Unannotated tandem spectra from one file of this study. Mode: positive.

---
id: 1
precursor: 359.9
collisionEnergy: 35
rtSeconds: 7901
ms2:
  336.9: 100.00
  316.0: 79.05
  302.2: 67.92
  341.2: 61.23
  342.2: 54.20
  244.1: 51.86
  286.1: 47.05
  300.1: 43.24
  359.9: 41.04
  289.9: 38.82

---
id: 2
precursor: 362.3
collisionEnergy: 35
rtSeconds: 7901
ms2:
  317.9: 100.00
  344.0: 83.84
  304.0: 66.99
  319.9: 62.35
  361.9: 54.35
  302.2: 53.42
  319.0: 52.25
  338.8: 50.68
  320.9: 43.53
  290.0: 39.04

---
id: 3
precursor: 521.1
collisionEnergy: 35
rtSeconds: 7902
ms2:
  504.0: 100.00
  299.8: 51.27
  298.9: 50.63
  281.0: 32.50
  505.1: 29.83
  282.2: 29.59
  300.9: 12.33
  283.1: 9.49
  298.3: 8.49
  502.8: 6.99

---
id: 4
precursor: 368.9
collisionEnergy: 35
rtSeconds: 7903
ms2:
  327.1: 100.00
  350.9: 80.91
  324.5: 73.83
  368.9: 66.31
  346.0: 56.93
  328.0: 38.26
  308.1: 32.64
  344.8: 31.71
  250.1: 29.05
  325.9: 27.73

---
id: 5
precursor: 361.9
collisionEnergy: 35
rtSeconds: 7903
ms2:
  318.0: 100.00
  302.2: 36.52
  362.0: 35.33
  317.0: 34.38
  244.9: 32.62
  319.9: 31.74
  343.3: 26.68
  338.9: 24.26
  344.2: 22.91
  290.0: 22.23

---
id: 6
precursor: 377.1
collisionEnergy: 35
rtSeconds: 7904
ms2:
  335.8: 100.00
  333.0: 88.38
  376.8: 80.22
  353.8: 74.12
  359.0: 73.88
  333.8: 60.64
  304.9: 38.89
  321.0: 38.35
  301.1: 35.57
  332.1: 35.42

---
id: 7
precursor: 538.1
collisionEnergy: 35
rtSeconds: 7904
ms2:
  520.0: 100.00
  521.1: 49.78
  298.8: 41.28
  299.8: 40.72
  281.1: 35.72
  282.1: 25.49
  300.8: 21.19
  283.1: 15.83
  298.2: 7.02
  417.1: 6.33

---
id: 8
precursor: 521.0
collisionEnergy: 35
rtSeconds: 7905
ms2:
  504.1: 100.00
  299.8: 61.28
  298.8: 54.88
  282.1: 34.67
  281.0: 28.44
  505.0: 14.90
  503.0: 10.05
  300.9: 9.33
  416.2: 4.77
  283.0: 4.20

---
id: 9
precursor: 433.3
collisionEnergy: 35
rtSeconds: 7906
ms2:
  321.0: 100.00
  323.0: 87.26
  414.9: 42.19
  409.9: 25.59
  391.8: 23.79
  318.9: 21.95
  210.9: 20.14
  416.1: 15.31
  389.2: 15.01
  421.1: 14.70

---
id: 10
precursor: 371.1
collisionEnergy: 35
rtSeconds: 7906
ms2:
  355.2: 100.00
  347.7: 16.61
  353.0: 13.18
  370.8: 9.39
  329.5: 7.32
  311.2: 4.13
  327.1: 4.10
  213.0: 3.27
  328.1: 3.07
  301.0: 2.85

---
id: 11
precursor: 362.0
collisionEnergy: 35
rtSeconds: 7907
ms2:
  343.8: 100.00
  317.9: 85.55
  361.7: 78.61
  319.0: 63.72
  317.2: 57.32
  302.1: 52.20
  338.7: 50.20
  303.9: 42.04
  320.0: 38.65
  245.1: 37.79

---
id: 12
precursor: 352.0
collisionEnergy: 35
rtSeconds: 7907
ms2:
  282.0: 100.00
  334.0: 40.97
  310.0: 35.40
  328.8: 32.45
  307.9: 30.00
  351.7: 25.61
  277.8: 18.96
  323.9: 15.15
  339.8: 14.17
  308.9: 14.15

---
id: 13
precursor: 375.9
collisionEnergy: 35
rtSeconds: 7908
ms2:
  331.8: 100.00
  316.2: 82.91
  352.6: 81.05
  358.1: 67.43
  347.9: 64.01
  359.2: 58.59
  375.7: 54.74
  363.7: 48.61
  318.2: 48.32
  304.0: 47.44

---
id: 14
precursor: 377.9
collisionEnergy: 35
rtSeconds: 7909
ms2:
  333.9: 100.00
  322.0: 86.23
  377.9: 42.80
  332.8: 33.13
  304.1: 31.59
  334.7: 30.15
  318.2: 29.81
  336.0: 24.62
  360.0: 23.41
  266.0: 22.31

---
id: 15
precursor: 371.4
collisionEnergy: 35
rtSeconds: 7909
ms2:
  355.1: 100.00
  258.9: 8.33
  146.9: 5.33
  128.8: 4.48
  347.7: 4.37
  240.7: 3.59
  353.1: 2.63

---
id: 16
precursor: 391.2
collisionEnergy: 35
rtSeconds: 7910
ms2:
  148.9: 100.00
  278.9: 27.44
  166.9: 21.61
  382.4: 14.95
  372.9: 14.10
  391.0: 11.76
  346.9: 11.55
  347.9: 10.47
  367.8: 8.53
  319.0: 8.40

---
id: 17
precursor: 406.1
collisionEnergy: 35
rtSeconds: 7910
ms2:
  388.1: 100.00
  362.3: 93.65
  364.9: 60.79
  406.2: 60.40
  315.9: 58.59
  317.0: 54.30
  346.2: 44.36
  333.9: 40.06
  363.8: 39.84
  378.0: 38.84

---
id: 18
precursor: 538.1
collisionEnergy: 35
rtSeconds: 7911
ms2:
  519.9: 100.00
  521.0: 54.10
  298.7: 40.94
  299.8: 34.01
  282.1: 27.00
  281.0: 25.83
  300.7: 22.89
  283.1: 15.22
  416.0: 5.70
  417.1: 3.87

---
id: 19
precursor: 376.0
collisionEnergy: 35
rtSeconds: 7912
ms2:
  375.7: 100.00
  357.8: 95.65
  347.9: 71.97
  334.9: 63.09
  332.1: 62.01
  334.0: 56.01
  352.9: 54.10
  331.3: 48.44
  302.0: 45.29
  316.0: 42.77

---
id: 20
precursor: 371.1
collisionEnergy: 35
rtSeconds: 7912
ms2:
  355.0: 100.00
  370.8: 13.18
  347.9: 10.24
  352.8: 8.61
  326.7: 3.41
  296.8: 2.65
  259.1: 2.62
  342.9: 2.61
  311.1: 2.55
  329.3: 2.04

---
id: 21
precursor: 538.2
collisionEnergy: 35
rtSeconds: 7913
ms2:
  520.1: 100.00
  521.0: 69.58
  299.9: 45.70
  298.8: 43.38
  281.1: 36.62
  282.1: 32.20
  300.9: 27.93
  283.1: 20.19
  298.2: 13.07
  519.4: 12.09

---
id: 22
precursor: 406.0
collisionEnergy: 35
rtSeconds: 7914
ms2:
  405.8: 100.00
  362.1: 82.23
  364.0: 77.34
  381.9: 73.68
  388.2: 69.48
  387.1: 68.99
  346.0: 65.04
  317.0: 63.04
  364.9: 61.33
  315.8: 52.83

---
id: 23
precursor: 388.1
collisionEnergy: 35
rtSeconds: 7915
ms2:
  364.8: 100.00
  388.1: 82.67
  316.0: 82.32
  345.9: 79.25
  371.1: 66.65
  370.1: 64.16
  347.0: 56.69
  344.0: 54.79
  261.5: 39.58
  300.1: 38.38

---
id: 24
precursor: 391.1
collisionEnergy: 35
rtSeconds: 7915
ms2:
  149.0: 100.00
  390.8: 64.75
  373.1: 53.52
  347.1: 41.77
  279.1: 32.79
  166.8: 32.30
  318.1: 29.15
  350.0: 27.08
  347.9: 25.90
  329.9: 25.66

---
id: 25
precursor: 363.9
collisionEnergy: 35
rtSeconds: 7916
ms2:
  320.0: 100.00
  306.1: 49.83
  319.2: 38.50
  346.0: 33.64
  247.0: 22.62
  339.7: 22.18
  290.1: 17.96
  307.0: 15.12
  363.9: 14.78
  304.1: 14.33

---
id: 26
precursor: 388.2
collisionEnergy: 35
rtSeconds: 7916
ms2:
  365.0: 100.00
  387.8: 72.36
  328.1: 67.58
  370.1: 45.36
  316.1: 43.80
  271.9: 43.16
  371.2: 42.50
  315.5: 39.09
  364.3: 33.47
  346.1: 30.71

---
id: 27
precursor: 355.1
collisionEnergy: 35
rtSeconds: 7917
ms2:
  284.9: 100.00
  266.9: 30.52
  354.8: 15.34
  331.9: 7.11
  336.9: 5.85
  269.0: 5.78
  310.7: 5.34
  339.2: 4.89
  344.8: 4.89
  314.0: 4.30

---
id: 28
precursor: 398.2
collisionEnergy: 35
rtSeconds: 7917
ms2:
  379.9: 100.00
  383.1: 98.14
  338.2: 75.15
  397.9: 73.10
  356.1: 57.03
  374.8: 49.46
  388.8: 49.17
  356.9: 44.97
  354.0: 41.75
  373.9: 37.65

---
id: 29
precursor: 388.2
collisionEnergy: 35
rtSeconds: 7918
ms2:
  364.6: 100.00
  328.1: 77.83
  315.8: 55.37
  345.9: 49.66
  370.2: 48.85
  344.0: 35.91
  347.0: 34.91
  371.2: 27.10
  317.2: 26.46
  272.1: 22.28

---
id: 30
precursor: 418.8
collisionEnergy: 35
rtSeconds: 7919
ms2:
  400.1: 100.00
  358.0: 71.73
  346.1: 51.66
  376.1: 43.26
  418.7: 35.89
  357.4: 35.28
  347.9: 34.35
  290.1: 26.81
  401.2: 26.03
  345.0: 23.82

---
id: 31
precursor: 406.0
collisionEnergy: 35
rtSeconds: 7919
ms2:
  405.7: 100.00
  387.9: 95.31
  316.0: 76.66
  362.2: 63.82
  348.3: 59.67
  317.0: 58.98
  333.1: 56.30
  397.1: 52.78
  377.8: 48.56
  346.2: 48.27

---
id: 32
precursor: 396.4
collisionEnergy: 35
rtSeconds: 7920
ms2:
  321.8: 100.00
  339.9: 86.77
  278.0: 44.65
  354.9: 31.03
  372.8: 15.94
  378.0: 15.86
  367.7: 11.16
  353.1: 8.98
  352.3: 8.50
  354.2: 8.23

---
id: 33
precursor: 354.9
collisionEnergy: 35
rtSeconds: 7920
ms2:
  285.0: 100.00
  267.0: 21.40
  354.8: 14.37
  310.9: 7.56
  339.1: 6.91
  269.1: 6.26
  331.9: 5.89
  337.0: 5.40
  345.0: 4.24
  314.0: 3.32

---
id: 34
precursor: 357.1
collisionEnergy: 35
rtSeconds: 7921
ms2:
  287.0: 100.00
  356.7: 85.45
  285.0: 37.45
  339.0: 30.30
  269.1: 29.03
  286.0: 22.46
  315.9: 21.70
  333.9: 20.07
  297.0: 18.63
  313.0: 16.64

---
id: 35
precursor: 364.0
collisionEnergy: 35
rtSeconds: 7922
ms2:
  320.0: 100.00
  306.1: 88.43
  363.8: 50.00
  345.8: 45.46
  318.8: 29.08
  340.7: 27.47
  320.9: 25.27
  307.1: 20.53
  247.0: 20.39
  305.2: 17.24

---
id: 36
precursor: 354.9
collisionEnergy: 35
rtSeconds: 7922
ms2:
  284.9: 100.00
  267.2: 27.93
  354.8: 14.62
  310.8: 12.57
  268.9: 7.74
  331.8: 7.14
  339.1: 6.01
  326.8: 5.59
  336.9: 4.62
  344.9: 4.56

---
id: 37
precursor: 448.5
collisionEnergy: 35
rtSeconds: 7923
ms2:
  432.1: 100.00
  431.2: 18.80
  430.2: 5.29
  360.9: 4.08
  361.8: 3.98
  344.1: 3.77
  359.9: 3.33
  406.7: 3.11
  424.8: 3.09
  387.8: 3.01

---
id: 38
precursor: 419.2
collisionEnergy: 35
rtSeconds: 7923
ms2:
  395.7: 100.00
  401.1: 70.61
  375.0: 68.21
  378.0: 60.99
  348.7: 60.21
  313.0: 57.28
  390.8: 52.49
  329.9: 47.31
  346.9: 46.80
  377.3: 44.82

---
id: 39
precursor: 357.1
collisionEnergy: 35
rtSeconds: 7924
ms2:
  286.9: 100.00
  356.8: 65.92
  339.0: 29.83
  284.9: 28.22
  269.0: 25.24
  315.9: 18.66
  297.0: 15.61
  313.1: 11.66
  345.4: 11.63
  333.5: 11.15

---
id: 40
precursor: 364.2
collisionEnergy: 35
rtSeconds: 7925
ms2:
  320.1: 100.00
  306.2: 84.47
  345.8: 35.79
  363.8: 28.74
  318.8: 27.76
  340.7: 26.22
  304.1: 24.16
  248.1: 21.70
  307.3: 19.18
  247.1: 15.92

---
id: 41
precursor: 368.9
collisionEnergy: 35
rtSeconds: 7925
ms2:
  368.7: 100.00
  327.2: 86.04
  351.0: 43.73
  345.9: 37.04
  325.0: 34.28
  350.2: 30.30
  345.0: 29.91
  311.9: 25.59
  308.1: 25.27
  148.8: 22.08

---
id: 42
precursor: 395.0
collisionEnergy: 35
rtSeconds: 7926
ms2:
  319.0: 100.00
  377.1: 90.97
  394.7: 75.34
  366.8: 49.56
  376.2: 48.61
  334.0: 42.38
  338.0: 38.87
  318.3: 35.16
  335.0: 33.67
  368.8: 32.59

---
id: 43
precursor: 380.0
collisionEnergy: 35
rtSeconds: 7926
ms2:
  356.9: 100.00
  323.1: 94.97
  291.7: 83.30
  335.9: 66.36
  307.7: 65.09
  361.9: 61.18
  379.9: 50.10
  351.6: 41.99
  338.9: 38.99
  320.1: 36.52

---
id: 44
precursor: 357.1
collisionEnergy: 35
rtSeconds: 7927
ms2:
  286.9: 100.00
  356.8: 66.75
  269.1: 30.44
  284.9: 25.27
  286.0: 23.62
  339.0: 23.61
  333.8: 21.52
  312.6: 18.96
  338.2: 14.79
  297.1: 14.32

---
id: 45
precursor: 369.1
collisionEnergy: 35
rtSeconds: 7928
ms2:
  327.1: 100.00
  369.0: 99.27
  351.1: 82.76
  345.8: 75.59
  298.9: 65.97
  281.0: 46.17
  328.0: 41.16
  324.8: 35.16
  282.0: 19.76
  363.6: 17.81

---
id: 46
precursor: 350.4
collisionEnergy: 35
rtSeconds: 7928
ms2:
  305.8: 100.00
  326.8: 98.68
  332.0: 95.75
  290.0: 56.05
  309.0: 51.12
  307.1: 45.12
  275.9: 34.25
  275.1: 33.11
  321.9: 32.76
  232.7: 31.84

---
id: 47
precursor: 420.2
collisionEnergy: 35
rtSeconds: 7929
ms2:
  274.4: 100.00
  329.8: 66.41
  330.9: 63.82
  401.9: 56.49
  293.1: 50.83
  148.9: 48.10
  275.1: 45.83
  347.9: 38.13
  126.7: 33.89
  361.1: 33.81

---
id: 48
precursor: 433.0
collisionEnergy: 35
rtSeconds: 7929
ms2:
  320.8: 100.00
  322.9: 73.49
  414.9: 55.47
  432.8: 27.29
  210.9: 20.86
  391.8: 20.52
  409.7: 18.48
  390.0: 17.32
  209.0: 16.70
  360.1: 14.79

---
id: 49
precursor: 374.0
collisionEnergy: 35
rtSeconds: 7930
ms2:
  350.9: 100.00
  358.1: 86.67
  356.9: 78.22
  373.7: 77.39
  356.1: 71.09
  301.7: 57.86
  331.9: 53.52
  316.0: 44.07
  333.1: 43.04
  350.3: 41.46

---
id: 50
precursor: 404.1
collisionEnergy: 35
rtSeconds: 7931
ms2:
  386.0: 100.00
  343.9: 92.14
  314.3: 70.75
  380.8: 65.62
  276.2: 62.89
  332.0: 61.23
  385.1: 47.34
  362.1: 44.14
  360.0: 40.60
  248.2: 38.21

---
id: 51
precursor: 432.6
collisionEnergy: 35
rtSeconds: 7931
ms2:
  320.9: 100.00
  323.0: 79.05
  415.1: 57.03
  360.1: 40.23
  372.0: 34.94
  358.0: 33.23
  390.6: 30.69
  420.8: 29.03
  304.2: 27.44
  361.9: 26.17

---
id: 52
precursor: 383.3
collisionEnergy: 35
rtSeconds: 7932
ms2:
  342.1: 100.00
  359.8: 98.51
  365.0: 50.78
  341.1: 35.55
  354.8: 32.35
  383.7: 30.52
  366.0: 30.18
  296.1: 29.55
  293.0: 29.01
  338.8: 25.78

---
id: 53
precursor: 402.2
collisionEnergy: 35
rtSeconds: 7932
ms2:
  329.8: 100.00
  378.6: 86.13
  384.0: 71.39
  361.0: 63.96
  342.2: 42.02
  360.0: 37.33
  274.0: 36.35
  359.2: 33.54
  285.7: 32.62
  392.5: 31.54

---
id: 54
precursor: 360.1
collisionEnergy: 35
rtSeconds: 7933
ms2:
  336.8: 100.00
  244.1: 57.37
  359.7: 55.57
  300.0: 53.86
  316.0: 53.71
  342.1: 42.36
  304.2: 32.79
  319.1: 30.42
  287.9: 27.56
  302.0: 24.90

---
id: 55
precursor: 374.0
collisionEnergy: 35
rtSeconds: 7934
ms2:
  350.7: 100.00
  357.2: 62.30
  373.9: 51.46
  358.1: 45.73
  356.1: 39.33
  330.0: 23.49
  302.0: 22.38
  314.0: 22.24
  333.0: 21.68
  316.2: 19.89

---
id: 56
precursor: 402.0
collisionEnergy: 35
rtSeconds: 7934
ms2:
  378.7: 100.00
  330.0: 65.04
  342.1: 55.96
  361.0: 53.47
  360.1: 41.85
  329.3: 39.16
  358.1: 38.72
  401.9: 38.11
  384.2: 33.50
  383.3: 29.20

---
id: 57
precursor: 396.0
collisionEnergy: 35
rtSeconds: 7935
ms2:
  322.0: 100.00
  339.8: 85.79
  277.9: 60.60
  354.1: 34.18
  339.1: 25.78
  354.9: 25.02
  395.8: 20.68
  378.0: 15.65
  148.9: 10.77
  335.6: 9.03

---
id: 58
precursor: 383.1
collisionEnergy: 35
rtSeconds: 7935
ms2:
  359.9: 100.00
  382.7: 99.51
  364.8: 92.63
  342.1: 59.47
  354.6: 51.61
  359.1: 40.50
  339.2: 34.23
  356.1: 32.67
  310.9: 28.83
  373.8: 28.49

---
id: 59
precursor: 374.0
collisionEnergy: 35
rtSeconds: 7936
ms2:
  350.8: 100.00
  358.2: 68.12
  373.7: 60.06
  356.1: 57.62
  302.0: 45.17
  329.9: 33.72
  357.1: 28.39
  314.2: 24.38
  331.9: 21.22
  315.5: 21.03

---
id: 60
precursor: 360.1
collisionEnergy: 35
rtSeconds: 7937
ms2:
  316.1: 100.00
  336.8: 91.16
  244.0: 70.61
  286.0: 66.46
  359.9: 55.13
  299.9: 52.69
  287.9: 50.10
  342.1: 44.51
  318.9: 43.58
  318.1: 30.32

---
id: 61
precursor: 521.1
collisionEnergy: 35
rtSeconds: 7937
ms2:
  503.9: 100.00
  298.7: 67.92
  299.8: 59.23
  505.1: 35.72
  282.0: 34.30
  281.1: 27.91
  300.7: 20.43
  283.1: 12.44
  416.1: 5.82
  521.0: 4.02

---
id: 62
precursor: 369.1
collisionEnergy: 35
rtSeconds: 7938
ms2:
  368.9: 100.00
  327.1: 69.68
  351.0: 69.19
  345.9: 61.57
  298.8: 46.68
  328.1: 37.13
  324.7: 35.11
  363.8: 28.37
  310.4: 26.98
  281.1: 23.36

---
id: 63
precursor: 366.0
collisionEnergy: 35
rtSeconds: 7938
ms2:
  213.1: 100.00
  365.7: 62.45
  348.2: 60.69
  214.1: 54.39
  321.8: 48.97
  288.1: 40.01
  185.0: 39.72
  293.7: 30.79
  289.3: 28.25
  347.5: 24.98

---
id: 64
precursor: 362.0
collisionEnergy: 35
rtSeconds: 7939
ms2:
  318.0: 100.00
  319.9: 56.98
  361.9: 51.61
  344.2: 46.48
  302.0: 40.89
  343.3: 37.11
  304.2: 34.35
  289.9: 32.50
  338.8: 32.20
  288.0: 31.71

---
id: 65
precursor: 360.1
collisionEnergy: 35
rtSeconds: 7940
ms2:
  336.8: 100.00
  300.0: 59.37
  342.0: 57.02
  243.8: 52.52
  287.9: 52.42
  286.0: 49.25
  316.1: 41.05
  315.4: 39.53
  304.0: 30.16
  290.0: 28.69

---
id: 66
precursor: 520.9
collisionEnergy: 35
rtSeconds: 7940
ms2:
  504.1: 100.00
  298.8: 70.90
  299.8: 64.60
  282.1: 42.80
  281.1: 27.56
  503.5: 24.06
  505.1: 5.97
  416.0: 5.14
  300.8: 3.97
  297.4: 3.18

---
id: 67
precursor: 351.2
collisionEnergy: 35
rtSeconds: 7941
ms2:
  327.9: 100.00
  310.0: 69.48
  275.0: 60.06
  322.7: 45.68
  306.8: 43.65
  333.1: 43.41
  327.2: 29.32
  308.0: 29.25
  272.9: 28.27
  291.1: 25.10

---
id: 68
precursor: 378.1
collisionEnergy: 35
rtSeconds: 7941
ms2:
  322.0: 100.00
  334.0: 57.91
  318.0: 41.28
  265.7: 28.37
  288.0: 25.27
  360.0: 22.89
  349.9: 22.28
  333.0: 21.30
  336.9: 20.68
  366.2: 20.63

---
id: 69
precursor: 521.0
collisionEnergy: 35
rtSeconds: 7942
ms2:
  504.0: 100.00
  298.9: 49.61
  299.8: 45.39
  282.0: 27.32
  281.1: 26.12
  298.2: 13.31
  505.1: 11.34
  283.0: 5.73
  300.8: 4.97
  416.3: 4.20

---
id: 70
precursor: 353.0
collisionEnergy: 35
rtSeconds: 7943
ms2:
  282.1: 100.00
  329.9: 25.02
  335.2: 23.60
  308.9: 17.72
  311.9: 17.20
  283.0: 16.85
  311.1: 14.21
  334.4: 13.44
  328.1: 11.76
  277.0: 8.94

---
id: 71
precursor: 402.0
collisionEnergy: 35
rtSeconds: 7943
ms2:
  378.9: 100.00
  401.9: 89.70
  330.1: 81.84
  383.9: 79.93
  329.0: 55.66
  273.0: 55.13
  358.0: 53.52
  378.1: 47.41
  360.9: 45.87
  360.1: 40.19

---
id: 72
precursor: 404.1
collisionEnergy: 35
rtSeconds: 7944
ms2:
  386.3: 100.00
  403.8: 96.14
  344.1: 75.73
  331.1: 72.66
  385.5: 66.16
  361.6: 64.50
  276.2: 56.25
  332.0: 51.56
  327.8: 44.85
  313.8: 42.46

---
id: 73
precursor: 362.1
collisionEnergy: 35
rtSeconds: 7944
ms2:
  318.0: 100.00
  344.0: 89.40
  319.8: 83.35
  318.9: 54.49
  302.2: 52.64
  333.8: 42.19
  317.1: 40.77
  320.8: 37.21
  338.6: 36.35
  289.8: 31.71

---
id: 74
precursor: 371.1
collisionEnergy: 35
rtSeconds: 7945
ms2:
  355.1: 100.00
  370.7: 6.77
  347.7: 4.44
  259.1: 2.91
  296.8: 2.47
  128.9: 2.45
  146.8: 2.23
  329.7: 2.04

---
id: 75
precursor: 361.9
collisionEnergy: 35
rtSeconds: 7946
ms2:
  317.9: 100.00
  319.0: 59.18
  344.1: 50.63
  304.2: 49.34
  317.0: 49.12
  338.3: 43.51
  288.0: 39.99
  361.8: 39.70
  319.8: 39.06
  302.1: 38.33

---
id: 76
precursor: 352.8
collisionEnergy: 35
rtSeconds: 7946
ms2:
  282.2: 100.00
  329.8: 44.29
  334.0: 39.87
  352.8: 27.42
  311.0: 21.84
  309.9: 19.14
  328.8: 17.09
  308.9: 16.98
  283.0: 16.52
  308.0: 15.92

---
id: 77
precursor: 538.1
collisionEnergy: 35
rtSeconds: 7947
ms2:
  520.0: 100.00
  521.0: 48.90
  298.9: 39.87
  299.8: 37.38
  282.1: 29.54
  281.0: 29.08
  300.8: 20.36
  283.1: 14.93
  298.2: 9.34
  519.3: 9.09

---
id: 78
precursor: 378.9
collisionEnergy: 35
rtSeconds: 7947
ms2:
  322.0: 100.00
  322.9: 87.45
  334.2: 60.60
  361.1: 45.41
  335.0: 43.12
  378.7: 42.11
  319.0: 30.30
  305.0: 29.35
  265.8: 27.00
  336.8: 22.67

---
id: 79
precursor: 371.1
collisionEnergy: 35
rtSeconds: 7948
ms2:
  355.1: 100.00
  370.8: 6.91
  347.9: 4.89
  352.9: 3.95
  259.0: 3.71
  147.0: 2.23
  311.1: 2.08

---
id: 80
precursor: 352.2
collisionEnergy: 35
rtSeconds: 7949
ms2:
  282.2: 100.00
  333.9: 74.51
  351.8: 44.78
  291.9: 24.51
  307.9: 22.62
  328.9: 22.13
  323.8: 17.25
  310.9: 16.02
  277.7: 14.77
  309.0: 13.70

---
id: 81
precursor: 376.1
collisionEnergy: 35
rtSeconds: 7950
ms2:
  331.9: 100.00
  352.7: 92.68
  316.1: 83.11
  358.0: 76.07
  375.7: 64.70
  333.1: 52.05
  303.9: 50.83
  334.9: 45.00
  288.1: 42.92
  333.9: 39.31

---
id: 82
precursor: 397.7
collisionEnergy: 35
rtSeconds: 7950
ms2:
  373.8: 100.00
  356.0: 89.75
  320.9: 72.90
  341.0: 52.10
  383.1: 35.86
  379.0: 32.52
  322.9: 31.62
  310.2: 31.37
  380.1: 27.22
  319.1: 23.82

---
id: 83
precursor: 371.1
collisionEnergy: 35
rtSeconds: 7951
ms2:
  355.1: 100.00
  259.0: 4.10
  370.9: 3.89
  129.0: 2.81
  347.8: 2.47
  146.8: 2.11

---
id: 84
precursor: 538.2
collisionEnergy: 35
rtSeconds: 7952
ms2:
  520.0: 100.00
  521.0: 53.03
  298.7: 47.19
  299.9: 40.89
  282.1: 29.81
  281.1: 29.39
  300.9: 20.78
  283.1: 15.38
  417.0: 5.75
  416.1: 5.72

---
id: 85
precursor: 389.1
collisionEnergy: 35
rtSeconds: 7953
ms2:
  388.8: 100.00
  371.1: 78.32
  316.2: 63.92
  365.8: 58.30
  329.1: 50.88
  261.0: 48.22
  348.0: 44.68
  344.8: 42.43
  271.1: 41.77
  317.0: 41.43

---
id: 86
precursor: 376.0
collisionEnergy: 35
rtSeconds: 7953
ms2:
  358.1: 100.00
  366.4: 95.75
  376.0: 89.01
  332.0: 79.30
  316.1: 64.75
  304.2: 55.52
  357.3: 46.22
  331.0: 46.12
  318.1: 41.60
  333.8: 38.96

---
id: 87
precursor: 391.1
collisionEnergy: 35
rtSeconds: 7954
ms2:
  347.4: 100.00
  382.3: 75.24
  149.0: 52.34
  390.7: 45.43
  318.1: 43.80
  333.3: 40.36
  367.7: 31.81
  227.2: 28.98
  332.3: 24.44
  330.0: 24.34

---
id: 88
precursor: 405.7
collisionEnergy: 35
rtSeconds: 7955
ms2:
  364.0: 100.00
  387.0: 94.53
  381.6: 76.51
  362.0: 56.20
  361.1: 44.02
  345.1: 42.97
  405.9: 38.65
  380.4: 36.06
  346.0: 35.86
  333.1: 34.94

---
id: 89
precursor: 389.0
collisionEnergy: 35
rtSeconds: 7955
ms2:
  388.9: 100.00
  316.1: 94.97
  371.1: 79.79
  348.0: 69.48
  328.0: 63.38
  379.8: 59.03
  347.1: 58.79
  370.1: 57.18
  346.0: 56.88
  330.1: 53.76

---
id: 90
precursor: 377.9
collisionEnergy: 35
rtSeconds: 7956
ms2:
  322.1: 100.00
  334.0: 91.31
  360.0: 43.77
  377.8: 34.20
  332.8: 33.28
  349.7: 29.30
  248.0: 27.71
  266.0: 23.43
  306.0: 20.62
  301.1: 19.81

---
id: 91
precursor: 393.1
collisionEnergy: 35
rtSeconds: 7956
ms2:
  149.0: 100.00
  280.0: 46.78
  150.0: 44.14
  166.9: 22.57
  337.0: 17.83
  278.9: 15.25
  332.7: 13.42
  383.6: 12.45
  364.8: 12.37
  320.9: 11.31

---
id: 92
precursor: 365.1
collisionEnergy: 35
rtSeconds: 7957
ms2:
  213.0: 100.00
  185.1: 40.23
  288.2: 39.99
  306.1: 16.63
  364.7: 13.89
  321.0: 13.38
  281.1: 9.54
  320.1: 8.75
  347.0: 7.84
  336.7: 5.66

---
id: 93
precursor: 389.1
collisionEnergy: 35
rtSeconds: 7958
ms2:
  371.2: 100.00
  315.8: 80.32
  347.6: 75.20
  365.8: 72.75
  328.2: 65.77
  316.9: 64.84
  388.9: 58.35
  343.9: 51.27
  346.3: 50.44
  330.1: 49.56

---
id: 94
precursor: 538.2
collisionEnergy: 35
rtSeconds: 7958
ms2:
  519.9: 100.00
  521.0: 66.21
  298.8: 58.98
  299.8: 36.16
  281.1: 32.89
  282.1: 29.69
  300.8: 27.49
  283.1: 21.55
  417.2: 6.20
  416.1: 5.69

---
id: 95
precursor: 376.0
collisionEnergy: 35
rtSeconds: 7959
ms2:
  358.0: 100.00
  333.8: 77.64
  332.0: 77.20
  352.5: 77.00
  375.9: 75.73
  316.1: 56.84
  348.1: 53.86
  304.1: 45.95
  333.0: 44.85
  334.9: 44.68

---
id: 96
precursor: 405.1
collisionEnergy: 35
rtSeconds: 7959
ms2:
  387.1: 100.00
  381.8: 81.39
  345.0: 78.39
  364.0: 70.28
  333.1: 67.46
  332.3: 61.21
  343.9: 60.26
  315.8: 58.97
  360.9: 53.91
  362.0: 53.63

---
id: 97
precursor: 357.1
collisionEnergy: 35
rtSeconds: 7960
ms2:
  286.9: 100.00
  269.0: 33.25
  339.1: 33.18
  316.0: 32.23
  286.0: 27.29
  285.0: 26.98
  297.1: 24.88
  333.8: 22.50
  267.1: 18.43
  314.9: 14.33

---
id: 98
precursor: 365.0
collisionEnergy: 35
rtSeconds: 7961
ms2:
  213.0: 100.00
  320.1: 51.76
  288.2: 45.68
  185.1: 44.82
  306.1: 39.45
  364.9: 30.62
  320.9: 20.89
  307.1: 17.94
  346.6: 17.40
  322.8: 14.89

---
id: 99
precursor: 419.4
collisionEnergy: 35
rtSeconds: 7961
ms2:
  274.8: 100.00
  292.9: 71.34
  400.7: 60.79
  395.4: 56.30
  359.2: 52.93
  378.0: 49.02
  401.5: 48.36
  374.0: 47.78
  148.9: 42.41
  390.8: 41.70

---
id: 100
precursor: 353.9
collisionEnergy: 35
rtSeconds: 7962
ms2:
  335.8: 100.00
  353.6: 99.51
  283.1: 42.87
  263.9: 34.77
  309.9: 29.25
  330.0: 26.71
  330.8: 25.81
  294.1: 25.68
  282.1: 25.32
  279.9: 21.18
